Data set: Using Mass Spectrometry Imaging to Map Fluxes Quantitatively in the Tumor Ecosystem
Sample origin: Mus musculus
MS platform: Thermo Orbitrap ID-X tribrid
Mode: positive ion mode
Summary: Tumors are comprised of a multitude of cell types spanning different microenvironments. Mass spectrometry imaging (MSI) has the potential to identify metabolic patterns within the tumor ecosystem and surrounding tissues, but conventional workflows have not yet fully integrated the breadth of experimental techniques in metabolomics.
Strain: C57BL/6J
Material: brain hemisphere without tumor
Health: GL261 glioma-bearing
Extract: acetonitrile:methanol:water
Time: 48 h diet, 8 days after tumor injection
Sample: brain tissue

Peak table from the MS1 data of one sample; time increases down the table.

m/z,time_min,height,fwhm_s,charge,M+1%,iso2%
202.078,0.44,4.6e3,12,-,-,-
102.128,0.58,4.4e4,8,-,-,-
127.073,0.58,3.5e4,8,-,-,-
122.095,0.58,3.0e4,8,-,-,-
121.966,0.58,2.2e4,8,-,-,-
88.112,0.58,1.3e4,8,-,-,-
93.039,0.58,8.5e3,9,-,-,-
95.060,0.58,6.8e3,8,-,-,-
116.071,0.58,4.5e3,8,-,-,-
171.113,0.61,6.5e4,8,-,-,-
239.139,0.61,6.0e4,8,-,-,-
93.040,0.61,4.9e4,21,-,-,-
104.037,0.61,4.2e4,46,-,-,-
114.066,0.61,3.8e4,19,-,-,-
665.582,0.61,3.4e4,13,-,-,-
146.980,0.61,3.4e4,8,-,-,-
194.085,0.61,3.1e4,9,-,-,-
104.071,0.61,3.1e4,8,-,-,-
138.091,0.61,2.2e4,8,-,-,-
130.159,0.61,2.0e4,9,-,-,-
136.062,0.61,1.9e4,9,-,-,-
123.055,0.61,1.5e4,9,-,-,-
203.086,0.61,1.5e4,9,-,-,-
304.300,0.61,1.4e4,9,-,-,-
144.980,0.61,1.4e4,8,-,-,-
202.180,0.61,1.4e4,8,-,-,-
158.154,0.61,1.1e4,8,-,-,-
105.044,0.61,8.3e3,9,-,-,-
132.102,0.61,8.2e3,9,-,-,-
90.021,0.61,6.6e3,9,-,-,-
104.036,0.61,6.4e3,8,-,-,-
193.133,0.61,4.8e3,8,-,-,-
130.086,0.61,4.7e3,8,-,-,-
86.096,0.61,4.6e3,8,-,-,-
80.037,0.61,4.5e3,8,-,-,-
118.123,0.61,4.4e3,8,-,-,-
105.045,0.64,5.8e4,18,-,-,-
890.564,0.64,5.3e4,7,-,-,-
80.049,0.64,2.8e4,7,-,-,-
332.331,0.64,1.8e4,9,-,-,-
268.104,0.64,1.2e4,7,-,-,-
106.053,0.64,1.0e4,7,-,-,-
132.055,0.64,8.4e3,9,-,-,-
199.180,0.64,8.3e3,9,-,-,-
133.063,0.64,8.2e3,9,-,-,-
83.060,0.64,5.8e3,9,-,-,-
80.024,0.64,4.5e3,7,-,-,-
492.324,0.67,7.7e4,9,-,-,-
93.060,0.67,6.8e4,7,-,-,-
772.581,0.67,6.7e4,10,-,-,-
627.535,0.67,6.4e4,7,-,-,-
815.556,0.67,3.2e4,7,-,-,-
92.033,0.67,6.1e3,9,-,-,-
837.523,0.70,5.9e4,12,-,-,-
881.515,0.70,3.3e4,7,-,-,-
877.562,0.70,3.0e4,5,-,-,-
810.681,0.73,7.7e4,17,1,74,-
820.587,0.73,7.7e4,19,-,-,-
185.117,0.76,7.5e4,18,-,-,-
734.534,0.76,7.1e4,7,-,-,-
92.733,0.76,6.6e4,8,-,-,-
783.662,0.76,6.6e4,13,1,75,-
801.632,0.76,6.4e4,13,-,-,-
804.553,0.76,6.3e4,18,-,-,-
718.539,0.76,5.7e4,15,-,-,-
810.557,0.76,4.6e4,10,-,-,-
87.286,0.76,4.1e4,12,-,-,-
87.063,0.78,7.8e4,12,-,-,-
823.645,0.78,7.6e4,15,-,-,-
89.730,0.78,6.8e4,10,-,-,-
800.656,0.78,6.3e4,13,1,64,-
472.436,0.78,5.9e4,15,-,-,-
840.638,0.78,5.3e4,13,-,-,-
84.955,0.78,5.1e4,8,-,-,-
758.648,0.78,5.0e4,18,-,-,-
89.953,0.78,4.8e4,8,-,-,-
794.634,0.78,4.5e4,18,-,-,-
825.631,0.78,4.2e4,8,-,-,-
749.581,0.78,4.1e4,10,-,-,-
804.668,0.78,3.9e4,10,-,-,-
745.557,0.81,6.8e4,13,-,-,-
756.554,0.81,6.8e4,17,1,69,-
857.579,0.81,5.9e4,17,-,-,-
87.735,0.81,5.7e4,10,-,-,-
848.647,0.81,4.8e4,8,-,-,-
98.984,0.81,4.8e4,18,-,-,-
748.586,0.81,4.6e4,15,-,-,-
190.396,0.81,4.0e4,13,-,-,-
184.073,0.81,3.7e4,20,-,-,-
84.285,0.81,3.1e4,13,-,-,-
790.575,0.84,6.9e4,15,-,-,-
267.172,0.84,6.6e4,13,-,-,-
860.616,0.84,6.4e4,12,-,-,-
423.275,0.84,6.0e4,13,-,-,-
753.633,0.84,5.6e4,19,1,75,-
730.538,0.84,4.7e4,8,-,-,-
81.395,0.84,4.0e4,10,-,-,-
785.668,0.84,3.4e4,18,-,-,-
766.574,0.87,6.7e4,20,1,73,-
84.510,0.87,4.0e4,15,-,-,-
720.554,0.90,6.6e4,22,1,52,-
379.249,0.90,6.5e4,10,-,-,-
813.684,0.90,6.4e4,12,-,-,-
207.159,0.90,6.2e4,7,-,-,-
135.080,0.90,3.7e4,19,-,-,-
460.269,0.90,3.3e4,10,-,-,-
79.041,0.90,3.3e4,29,-,-,-
309.227,0.92,7.0e4,7,-,-,-
454.389,0.92,6.7e4,12,-,-,-
452.373,0.92,4.2e4,8,-,-,-
740.464,0.92,4.1e4,8,-,-,-
301.164,0.92,3.5e4,10,-,-,-
295.117,0.92,3.2e4,10,-,-,-
184.070,0.92,2.6e4,14,-,-,-
740.589,0.95,5.5e4,15,-,-,-
483.318,0.95,3.5e4,9,-,-,-
407.366,0.98,7.0e4,9,-,-,-
494.324,0.98,6.3e4,10,-,-,-
502.360,0.98,6.2e4,12,-,-,-
438.298,0.98,5.8e4,7,-,-,-
405.359,0.98,5.4e4,10,-,-,-
466.329,0.98,5.3e4,14,-,-,-
529.388,0.98,4.6e4,7,-,-,-
505.303,0.98,4.5e4,7,-,-,-
413.386,0.98,4.5e4,10,-,-,-
118.065,0.98,4.2e4,16,-,-,-
550.387,0.98,4.1e4,10,-,-,-
253.164,0.98,3.2e4,7,-,-,-
91.054,0.98,3.2e4,17,-,-,-
503.363,1.01,7.5e4,10,-,-,-
414.389,1.01,7.2e4,9,1,31,-
409.372,1.01,6.8e4,10,-,-,-
422.327,1.01,6.8e4,7,-,-,-
442.353,1.01,5.7e4,7,-,-,-
268.175,1.01,5.5e4,7,-,-,-
376.324,1.01,4.8e4,9,-,-,-
379.334,1.01,4.5e4,7,-,-,-
403.352,1.01,4.2e4,10,-,-,-
375.320,1.01,3.5e4,7,-,-,-
97.065,1.01,3.1e4,8,-,-,-
172.133,1.01,2.9e4,11,-,-,-
380.338,1.04,6.0e4,9,-,-,-
382.344,1.04,5.6e4,12,-,-,-
144.982,1.04,4.5e4,17,-,-,-
130.159,1.04,2.8e4,23,-,-,-
93.045,1.04,2.0e4,16,-,-,-
138.091,1.07,4.8e4,10,-,-,-
87.044,1.07,3.4e4,16,-,-,-
166.086,1.07,3.2e4,11,-,-,-
104.070,1.09,6.4e4,7,-,-,-
102.128,1.09,4.2e4,11,-,-,-
662.572,1.09,3.0e4,23,1,58,-
130.086,1.09,1.9e4,13,-,-,-
745.557,1.09,1.8e4,13,-,-,-
123.053,1.12,5.8e4,6,-,-,-
748.616,1.12,5.6e4,20,-,-,-
233.915,1.12,2.6e4,6,-,-,-
172.116,1.12,2.6e4,7,-,-,-
217.107,1.12,2.2e4,7,-,-,-
234.077,1.12,1.8e4,7,-,-,-
136.062,1.16,3.2e4,19,-,-,-
812.544,1.16,2.3e4,21,-,-,-
530.442,1.16,1.9e4,6,-,-,-
804.552,1.16,1.6e4,9,-,-,-
757.556,1.16,1.3e4,11,-,-,-
145.133,1.16,1.3e4,22,-,-,-
800.660,1.19,2.7e4,13,-,-,-
96.044,1.19,2.2e4,7,-,-,-
796.566,1.19,1.2e4,26,-,-,-
813.660,1.19,1.1e4,19,-,-,-
98.984,1.19,1.0e4,7,-,-,-
446.411,1.22,9.7e3,9,-,-,-
798.648,1.22,9.2e3,17,-,-,-
122.096,1.25,5.2e4,7,-,-,-
124.052,1.25,2.5e4,13,-,-,-
813.548,1.25,1.3e4,15,-,-,-
550.628,1.25,1.2e4,15,-,-,-
782.659,1.25,1.0e4,15,-,-,-
253.155,1.25,9.1e3,13,-,-,-
226.180,1.25,8.5e3,43,-,-,-
841.557,1.25,7.7e3,32,-,-,-
124.057,1.28,6.3e4,22,1,14,-
119.060,1.28,3.5e4,11,-,-,-
741.526,1.28,1.8e4,26,-,-,-
761.548,1.28,1.5e4,13,-,-,-
90.091,1.28,1.4e4,15,-,-,-
814.688,1.28,1.4e4,19,-,-,-
810.681,1.31,1.6e4,36,-,-,-
196.126,1.31,1.4e4,13,-,-,-
703.547,1.31,1.3e4,24,-,-,-
218.138,1.31,1.3e4,21,-,-,-
842.562,1.31,8.7e3,13,-,-,-
80.049,1.34,4.6e4,11,-,-,-
96.044,1.34,3.8e4,11,-,-,-
154.050,1.34,2.4e4,8,-,-,-
153.066,1.34,2.3e4,19,-,-,-
537.259,1.34,1.7e4,19,1,54,-
121.966,1.34,1.2e4,21,-,-,-
131.118,1.34,9.1e3,34,-,-,-
74.096,1.34,7.5e3,21,-,-,-
123.100,1.34,7.0e3,17,-,-,-
123.045,1.34,5.5e3,13,-,-,-
754.569,1.37,1.2e4,22,-,-,-
241.155,1.37,1.0e4,21,-,-,-
104.037,1.40,4.3e4,17,-,-,-
213.098,1.40,1.6e4,15,-,-,-
106.052,1.40,1.3e4,21,-,-,-
88.112,1.40,1.2e4,22,-,-,-
88.076,1.40,6.4e3,28,-,-,-
202.180,1.44,1.4e4,11,-,-,-
123.049,1.44,4.7e3,9,-,-,-
81.044,1.47,3.5e4,13,-,-,-
130.159,1.50,2.0e4,17,-,-,-
119.060,1.50,1.3e4,15,-,-,-
570.282,1.53,8.7e3,24,-,-,-
103.075,1.53,8.4e3,35,-,-,-
756.589,1.53,6.7e3,32,-,-,-
108.068,1.53,4.7e3,19,-,-,-
116.143,1.56,1.8e4,22,-,-,-
778.573,1.56,1.7e4,21,-,-,-
90.021,1.56,1.0e4,19,-,-,-
158.154,1.56,7.4e3,11,-,-,-
813.548,1.56,6.8e3,9,-,-,-
228.196,1.56,4.6e3,11,-,-,-
787.670,1.56,4.5e3,17,-,-,-
826.654,1.56,4.5e3,13,-,-,-
102.128,1.59,4.0e4,26,-,-,-
780.590,1.59,1.6e4,48,-,-,-
74.096,1.59,9.8e3,28,-,-,-
788.591,1.59,8.0e3,21,-,-,-
782.655,1.59,4.5e3,13,-,-,-
758.604,1.59,4.5e3,17,-,-,-
105.040,1.59,3.5e3,9,-,-,-
100.076,1.62,2.4e4,13,-,-,-
826.677,1.62,1.2e4,22,-,-,-
811.685,1.62,8.3e3,24,-,-,-
81.289,1.62,8.3e3,34,-,-,-
620.437,1.62,4.9e3,15,-,-,-
120.080,1.62,4.4e3,11,-,-,-
138.091,1.66,4.6e4,11,-,-,-
132.056,1.66,1.7e4,37,-,-,-
759.637,1.66,1.4e4,50,-,-,-
829.695,1.66,1.3e4,9,-,-,-
150.091,1.66,1.1e4,13,-,-,-
166.086,1.66,8.8e3,26,-,-,-
365.207,1.66,8.7e3,43,-,-,-
222.149,1.66,8.1e3,21,-,-,-
430.380,1.66,6.2e3,9,-,-,-
719.542,1.66,5.0e3,13,-,-,-
136.112,1.69,3.0e4,13,-,-,-
130.086,1.69,1.7e4,21,-,-,-
429.377,1.69,1.3e4,11,-,-,-
206.154,1.69,9.9e3,39,-,-,-
192.138,1.69,7.7e3,13,-,-,-
184.073,1.69,4.9e3,11,-,-,-
665.583,1.72,5.3e4,17,1,50,-
424.342,1.72,3.9e4,20,1,24,-
568.340,1.72,2.7e4,13,1,43,-
121.966,1.72,1.8e4,15,-,-,-
529.303,1.72,1.8e4,15,-,-,-
651.567,1.72,1.7e4,20,1,41,-
133.063,1.72,1.5e4,19,-,-,-
410.376,1.72,1.4e4,13,-,-,-
96.044,1.72,1.4e4,15,-,-,-
90.091,1.72,1.2e4,22,-,-,-
202.180,1.72,1.2e4,13,-,-,-
406.362,1.72,9.4e3,13,-,-,-
536.165,1.72,7.4e3,19,-,-,-
332.185,1.72,6.2e3,33,-,-,-
154.123,1.72,5.7e3,13,-,-,-
288.290,1.72,5.0e3,15,-,-,-
313.119,1.72,4.9e3,15,-,-,-
145.985,1.72,4.8e3,13,-,-,-
138.091,1.75,6.1e4,7,-,-,-
525.365,1.75,5.4e4,15,1,28,-
146.980,1.75,4.7e4,11,-,-,-
79.041,1.75,3.9e4,37,-,-,-
466.329,1.75,2.6e4,15,1,33,-
108.081,1.75,2.2e4,17,-,-,-
485.334,1.75,2.0e4,7,-,-,-
412.382,1.75,1.4e4,11,-,-,-
745.606,1.75,1.4e4,7,-,-,-
152.071,1.75,1.3e4,9,-,-,-
411.379,1.75,1.1e4,15,-,-,-
227.175,1.75,1.0e4,9,-,-,-
171.149,1.75,8.0e3,22,-,-,-
405.359,1.75,7.6e3,15,-,-,-
414.389,1.75,7.3e3,13,-,-,-
94.065,1.75,5.7e3,24,-,-,-
407.365,1.75,5.5e3,15,-,-,-
290.269,1.75,5.4e3,21,-,-,-
449.345,1.75,5.2e3,21,-,-,-
111.055,1.75,5.2e3,22,-,-,-
444.332,1.75,4.6e3,19,-,-,-
480.309,1.78,6.4e4,9,-,-,-
526.293,1.78,6.1e4,17,1,38,-
502.293,1.78,5.0e4,13,-,-,-
544.340,1.78,4.6e4,17,1,33,-
398.327,1.78,4.5e4,13,-,-,-
507.377,1.78,4.4e4,11,-,-,-
527.381,1.78,3.8e4,13,-,-,-
100.076,1.78,3.8e4,11,-,-,-
464.314,1.78,3.5e4,13,1,44,-
438.298,1.78,3.4e4,9,-,-,-
504.367,1.78,3.3e4,11,-,-,-
408.369,1.78,1.7e4,17,-,-,-
394.295,1.78,1.4e4,11,-,-,-
547.350,1.78,1.4e4,15,-,-,-
691.598,1.78,1.3e4,20,1,55,-
396.311,1.78,1.2e4,7,-,-,-
409.372,1.78,1.0e4,9,-,-,-
156.057,1.78,7.2e3,13,-,-,-
413.386,1.78,6.6e3,11,-,-,-
128.071,1.78,5.3e3,40,-,-,-
136.076,1.78,3.8e3,20,-,-,-
454.293,1.81,6.8e4,9,1,30,-
91.054,1.81,6.4e4,11,-,-,-
130.086,1.81,6.2e4,7,-,-,-
298.274,1.81,5.3e4,11,1,31,20
239.139,1.81,4.8e4,36,1,16,-
370.295,1.81,4.6e4,7,-,-,-
508.380,1.81,4.6e4,9,-,-,-
509.383,1.81,4.0e4,9,-,-,-
505.370,1.81,3.9e4,11,-,-,-
506.374,1.81,3.9e4,11,-,-,-
280.264,1.81,3.6e4,11,-,-,-
511.390,1.81,3.6e4,9,1,51,-
502.360,1.81,3.4e4,11,-,-,-
510.387,1.81,2.9e4,11,-,-,-
430.348,1.81,2.8e4,15,2,80,-
503.363,1.81,2.7e4,7,-,-,-
457.303,1.81,2.7e4,7,-,-,-
416.337,1.81,2.6e4,5,-,-,-
483.318,1.81,2.3e4,9,-,-,-
442.353,1.81,1.8e4,9,-,-,-
513.397,1.81,1.8e4,9,-,-,-
520.340,1.81,1.6e4,13,-,-,-
444.368,1.81,1.4e4,6,-,-,-
378.331,1.81,1.3e4,7,-,-,-
88.112,1.81,1.2e4,22,-,-,-
380.337,1.81,1.1e4,16,-,-,-
199.180,1.81,9.9e3,18,-,-,-
151.061,1.81,9.8e3,11,-,-,-
384.351,1.81,9.7e3,7,-,-,-
123.964,1.81,9.6e3,24,-,-,-
667.589,1.81,8.3e3,15,-,-,-
403.232,1.81,7.8e3,30,-,-,-
576.410,1.81,7.1e3,18,-,-,-
194.082,1.81,6.4e3,40,-,-,-
134.081,1.81,5.8e3,18,-,-,-
636.166,1.84,7.8e4,7,-,-,-
139.050,1.84,3.7e4,9,-,-,-
170.118,1.84,2.8e4,7,-,-,-
202.180,1.84,2.7e4,22,-,-,-
93.045,1.84,2.5e4,13,-,-,-
152.071,1.84,2.4e4,5,-,-,-
203.139,1.84,2.1e4,7,-,-,-
120.081,1.84,2.0e4,7,-,-,-
86.096,1.84,1.9e4,7,-,-,-
119.060,1.84,1.6e4,9,-,-,-
203.085,1.84,1.6e4,57,-,-,-
124.086,1.84,1.6e4,9,-,-,-
118.086,1.84,1.5e4,15,-,-,-
120.065,1.84,1.3e4,9,-,-,-
154.086,1.84,9.7e3,5,-,-,-
127.087,1.84,8.5e3,22,-,-,-
333.334,1.84,8.0e3,16,-,-,-
302.305,1.84,8.0e3,7,-,-,-
125.071,1.84,7.8e3,33,-,-,-
112.076,1.84,7.5e3,9,-,-,-
421.342,1.84,6.8e3,22,-,-,-
107.060,1.84,6.8e3,43,-,-,-
110.060,1.84,6.2e3,13,-,-,-
113.071,1.84,5.6e3,7,-,-,-
657.235,1.87,4.7e4,7,-,-,-
173.477,1.87,4.1e4,11,-,-,-
153.064,1.87,3.9e4,5,-,-,-
136.062,1.87,3.9e4,9,-,-,-
332.243,1.87,2.6e4,5,-,-,-
260.160,1.87,2.4e4,5,-,-,-
116.071,1.87,1.5e4,14,-,-,-
193.108,1.87,1.4e4,5,-,-,-
117.032,1.87,5.6e3,33,-,-,-
80.037,1.87,4.4e3,18,-,-,-
75.010,1.87,3.8e3,14,-,-,-
260.186,1.90,6.3e4,9,-,-,-
255.110,1.90,5.8e4,7,1,26,26
253.103,1.90,2.4e4,7,-,-,-
90.055,1.90,1.4e4,11,-,-,-
262.192,1.90,1.2e4,7,-,-,-
414.333,1.90,8.9e3,13,-,-,-
114.091,1.93,2.2e4,7,-,-,-
171.075,1.93,2.0e4,18,-,-,-
254.107,1.93,1.7e4,7,-,-,-
92.032,1.93,8.3e3,63,-,-,-
80.024,1.93,7.0e3,37,-,-,-
149.082,1.93,5.2e3,11,-,-,-
184.095,1.93,5.0e3,13,-,-,-
168.069,1.93,4.5e3,9,-,-,-
184.097,1.96,4.9e4,9,1,8,-
